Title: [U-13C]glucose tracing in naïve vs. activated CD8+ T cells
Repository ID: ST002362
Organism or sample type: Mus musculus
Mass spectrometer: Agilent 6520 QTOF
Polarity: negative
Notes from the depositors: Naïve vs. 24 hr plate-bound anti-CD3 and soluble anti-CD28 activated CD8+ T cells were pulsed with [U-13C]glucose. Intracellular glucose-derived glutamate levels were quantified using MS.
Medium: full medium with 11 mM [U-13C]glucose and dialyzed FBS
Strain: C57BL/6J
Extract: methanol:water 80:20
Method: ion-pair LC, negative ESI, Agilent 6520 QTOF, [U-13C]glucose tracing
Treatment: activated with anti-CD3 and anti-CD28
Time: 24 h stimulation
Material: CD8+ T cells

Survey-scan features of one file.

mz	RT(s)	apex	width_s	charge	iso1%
196.036	406	8.2e3	3	-	-
194.029	406	6.4e3	3	-	-
236.023	406	5.5e3	3	1	19
216.028	406	8.2e3	3	1	14
238.013	407	8.5e3	2	-	-
118.051	407	3.0e4	3	-	-
108.012	408	1.3e4	2	-	-
227.971	408	5.4e3	2	-	-
216.928	409	9.5e3	5	-	-
112.986	409	2.0e5	7	1	2
96.969	409	6.3e4	6	-	-
68.996	409	4.6e4	7	-	-
78.959	409	1.2e4	6	-	-
314.905	409	7.1e3	6	-	-
164.956	409	5.2e3	5	-	-
253.995	411	6.8e3	7	-	-
251.989	411	1.1e4	7	1	20
290.060	412	1.8e4	4	-	-
287.050	412	2.1e4	4	-	-
292.066	412	1.0e4	4	-	-
289.056	413	2.4e4	4	-	-
291.063	413	1.6e4	4	-	-
288.053	413	7.6e3	4	-	-
293.070	413	6.5e3	4	-	-
133.034	413	1.3e5	3	-	-
88.040	413	1.2e4	3	-	-
90.047	413	6.1e3	3	-	-
132.030	413	6.6e5	3	-	-
134.037	413	3.5e5	3	-	-
135.040	413	2.5e5	3	-	-
136.044	413	1.1e5	3	1	3
115.004	413	9.7e3	3	-	-
89.044	413	5.2e3	3	-	-
232.013	414	5.1e3	6	-	-
230.007	414	9.0e3	6	1	24
172.000	416	1.1e4	4	-	-
189.051	416	1.2e4	2	1	17
191.054	416	7.0e3	1	-	-
68.996	416	4.4e4	3	1	2
96.969	416	3.8e4	3	-	-
78.959	416	6.2e3	2	-	-
112.986	416	1.9e5	3	1	2
357.050	417	8.3e3	1	-	-
456.132	417	5.0e3	2	1	16
574.186	418	1.7e4	3	1	29
578.197	418	5.9e3	2	1	44
475.192	418	3.8e5	8	1	20
237.092	419	1.4e6	6	1	11
145.062	419	1.5e5	4	1	6
127.051	419	5.4e3	4	-	-
410.100	422	2.0e4	5	-	-
104.035	423	1.1e4	3	-	-
409.104	424	1.2e4	3	-	-
174.016	424	7.6e3	4	-	-
412.115	424	4.1e4	3	1	11
245.043	424	7.0e3	4	1	13
251.063	424	2.0e4	4	-	-
499.171	424	8.6e3	10	-	-
497.173	425	7.7e4	10	1	21
757.252	425	8.8e3	7	1	32
335.068	426	8.8e4	10	1	11
305.079	426	6.8e3	3	-	-
617.123	427	6.2e3	2	-	-
96.964	427	5.0e4	3	-	-
357.043	427	2.4e4	2	1	14
131.046	428	1.9e5	2	-	-
113.032	428	3.2e4	1	-	-
285.082	428	1.6e4	2	1	11
229.024	428	1.4e4	2	1	7
132.044	428	1.2e4	2	-	-
114.019	428	8.3e3	3	-	-
251.000	428	7.3e3	2	1	9
494.194	429	3.1e4	3	1	22
388.149	429	6.7e4	2	1	15
391.158	429	3.4e4	1	-	-
245.089	430	1.7e4	3	-	-
302.102	431	2.4e5	3	1	10
305.111	431	1.2e5	3	1	8
242.080	431	3.7e4	3	1	9
292.072	431	2.0e4	3	1	12
819.316	431	9.0e3	2	1	27
816.308	431	6.1e3	2	1	30
822.326	431	5.0e3	2	1	23
370.088	431	8.2e3	4	1	15
354.069	431	4.2e4	4	1	11
295.081	431	1.1e4	3	1	11
345.079	431	8.1e3	4	-	-
357.079	431	2.0e4	4	1	9
301.053	434	7.7e3	3	-	-
78.959	434	5.8e3	7	-	-
154.027	435	1.1e4	4	1	5
274.104	437	9.3e3	2	1	19
214.048	439	1.6e5	3	1	7
217.058	439	7.8e4	3	-	-
397.114	439	2.1e4	3	1	14
292.080	439	1.7e4	4	1	5
400.124	439	1.1e4	3	1	13
168.043	440	9.8e4	7	-	-
296.051	440	5.2e3	7	-	-
228.065	440	2.8e5	6	1	7
594.196	440	2.4e4	4	1	20
960.327	440	5.0e3	3	1	31
777.261	440	1.8e4	4	1	25
829.230	441	7.5e3	5	1	23
646.165	442	7.8e3	7	1	19
218.036	442	1.8e4	9	-	-
955.972	442	7.6e3	15	-	-
280.033	443	3.5e4	10	-	-
220.033	443	5.9e3	9	-	-
352.056	448	9.2e3	6	-	-
193.026	448	1.4e4	7	1	24
135.039	448	5.8e3	4	-	-
323.078	449	1.4e4	5	-	-
132.030	449	1.5e4	4	-	-
231.081	449	9.7e3	4	-	-
134.036	449	8.4e3	4	-	-
195.033	449	7.3e3	7	-	-
215.033	449	1.1e5	3	1	7
320.075	449	3.6e4	3	1	13
237.091	449	3.1e4	3	1	12
239.034	449	7.8e3	4	-	-
367.105	449	7.4e3	3	1	14
359.119	449	6.4e3	2	1	15
191.019	449	5.9e3	6	-	-
306.075	449	5.6e3	5	1	29
234.029	449	5.3e3	5	-	-
225.062	449	2.8e5	4	1	8
140.012	449	1.2e5	4	1	4
179.055	449	2.6e4	4	1	9
277.033	449	1.9e4	4	-	-
494.168	449	5.0e3	3	1	8
281.031	450	2.1e4	4	1	9
280.057	450	2.1e4	6	-	-
237.988	450	1.1e4	6	-	-
78.959	450	1.0e4	10	-	-
303.012	450	5.1e3	4	-	-
207.999	450	5.1e3	7	-	-
259.965	452	5.4e3	9	-	-
451.121	458	9.5e3	6	1	3
389.125	459	6.2e3	6	-	-
308.076	459	1.2e4	6	-	-
351.072	463	3.3e4	4	-	-
353.078	463	1.0e4	4	-	-
352.075	463	1.8e4	4	-	-
265.042	468	2.0e4	11	-	-
383.192	470	7.5e3	4	1	18
173.104	471	1.3e5	5	1	8
241.091	471	9.0e3	6	-	-
619.299	471	6.6e3	4	1	31
293.059	471	5.9e3	6	-	-
401.090	471	9.6e3	5	1	13
271.080	471	9.4e3	5	1	11
347.216	471	8.5e3	3	1	19
131.082	471	6.4e3	5	-	-
287.096	471	5.9e3	5	1	17
521.327	471	5.2e3	3	1	30
369.198	471	1.4e4	4	-	-
209.081	471	7.5e3	5	-	-
248.960	472	1.7e4	5	-	-
154.062	476	5.2e4	3	1	8
268.055	476	6.1e3	4	1	14
145.097	477	8.4e3	3	1	9
296.056	480	8.3e3	9	-	-
327.066	487	5.3e3	16	-	-
193.026	490	5.7e3	7	-	-
711.116	490	5.5e3	4	1	49
633.126	491	6.2e3	5	-	-
613.151	491	1.5e5	3	1	49
611.145	491	1.1e5	3	1	37
617.163	491	5.8e4	3	1	58
635.133	492	7.7e3	5	-	-
637.140	492	6.5e3	5	-	-
645.188	493	7.2e3	3	1	42
425.080	494	7.5e3	3	1	25
333.059	494	2.2e4	3	1	13
336.070	495	9.7e4	3	1	7
259.022	496	5.9e3	4	1	9
347.104	497	5.8e3	3	-	-
450.070	502	2.1e4	4	1	38
445.053	502	1.6e4	4	1	17
452.076	502	9.1e3	4	-	-
550.088	505	7.0e4	4	1	50
549.083	505	8.2e3	4	-	-
672.134	505	6.6e3	4	1	66
770.109	505	5.5e3	4	1	57
545.070	505	1.0e4	4	1	23
102.936	506	5.9e3	1	-	-
192.929	506	5.7e3	2	-	-
146.934	507	1.0e4	2	-	-
190.928	507	8.0e3	3	1	8
304.909	508	1.0e4	3	1	22
226.966	510	5.4e3	17	1	20
272.959	510	5.4e4	11	1	30
388.938	510	7.7e3	10	1	31
387.941	510	6.9e3	9	-	-
500.920	510	5.5e3	8	-	-
386.939	511	1.5e4	10	-	-
340.946	511	6.9e3	10	-	-
158.978	512	6.0e4	15	1	16
262.930	512	8.1e3	10	-	-
114.989	512	1.0e4	15	1	16
955.972	513	7.7e3	16	-	-
619.117	522	1.0e4	24	1	43
304.909	523	6.0e3	10	-	-
146.938	527	7.9e3	18	-	-
190.928	529	8.4e3	18	1	8
577.087	532	8.2e3	12	-	-
576.084	532	1.9e4	12	-	-
578.091	532	8.5e3	12	-	-
963.414	536	5.4e3	4	1	8
304.914	541	1.2e4	6	1	9
174.956	541	3.6e4	11	-	-
248.960	547	7.6e3	27	1	6
248.960	632	7.0e3	32	-	-
